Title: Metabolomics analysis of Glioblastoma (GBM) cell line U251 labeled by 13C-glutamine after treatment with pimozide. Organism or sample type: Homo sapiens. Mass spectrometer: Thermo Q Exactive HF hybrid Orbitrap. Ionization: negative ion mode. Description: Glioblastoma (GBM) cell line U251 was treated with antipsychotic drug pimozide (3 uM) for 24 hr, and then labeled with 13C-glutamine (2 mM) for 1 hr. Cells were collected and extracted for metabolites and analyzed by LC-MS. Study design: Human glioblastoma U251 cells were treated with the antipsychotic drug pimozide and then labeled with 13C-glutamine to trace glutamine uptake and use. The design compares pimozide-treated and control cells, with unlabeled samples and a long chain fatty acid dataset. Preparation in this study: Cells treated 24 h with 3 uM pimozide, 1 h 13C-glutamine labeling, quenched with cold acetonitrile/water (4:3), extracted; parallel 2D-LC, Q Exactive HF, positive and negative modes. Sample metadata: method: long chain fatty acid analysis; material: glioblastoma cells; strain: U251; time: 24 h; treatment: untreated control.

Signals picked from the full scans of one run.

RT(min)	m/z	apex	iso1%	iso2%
11.13	790.516	3.3e5	-	-
11.13	250.145	1.6e5	-	-
11.13	600.314	1.3e5	-	-
11.13	347.109	3.1e5	-	-
11.13	697.231	3.0e5	39	-
11.13	790.501	3.4e5	-	-
11.13	407.302	1.1e5	-	-
11.13	556.276	9.0e4	-	-
11.14	608.358	1.9e5	-	-
11.14	404.151	1.7e5	-	-
11.14	533.288	1.3e5	-	-
11.14	299.250	1.2e5	-	-
11.14	267.008	9.1e4	-	-
11.14	595.290	8.0e4	-	-
11.14	270.215	2.2e5	-	-
11.14	564.350	9.7e4	-	-
11.14	679.310	8.8e4	-	-
11.14	662.362	8.0e4	-	-
11.14	555.273	2.9e5	-	-
11.14	516.263	9.8e4	42	-
11.15	610.373	8.5e4	-	-
11.15	393.286	8.2e4	-	-
11.15	389.178	9.9e4	-	-
11.15	235.170	1.6e5	-	-
11.16	464.315	9.1e4	-	-
11.16	790.479	4.7e5	47	-
11.16	665.293	7.8e4	-	-
11.16	293.212	3.7e5	-	-
11.16	578.220	2.4e5	38	-
11.16	560.298	1.4e5	-	-
11.17	546.282	3.2e5	32	-
11.17	596.267	1.0e5	-	-
11.17	587.014	8.4e4	-	-
11.17	481.303	1.0e5	-	-
11.17	606.339	9.9e4	-	-
11.18	645.327	1.9e5	-	-
11.18	792.478	7.9e4	-	-
11.18	483.293	1.1e5	-	-
11.18	551.383	5.0e5	31	-
11.19	482.288	3.9e5	-	-
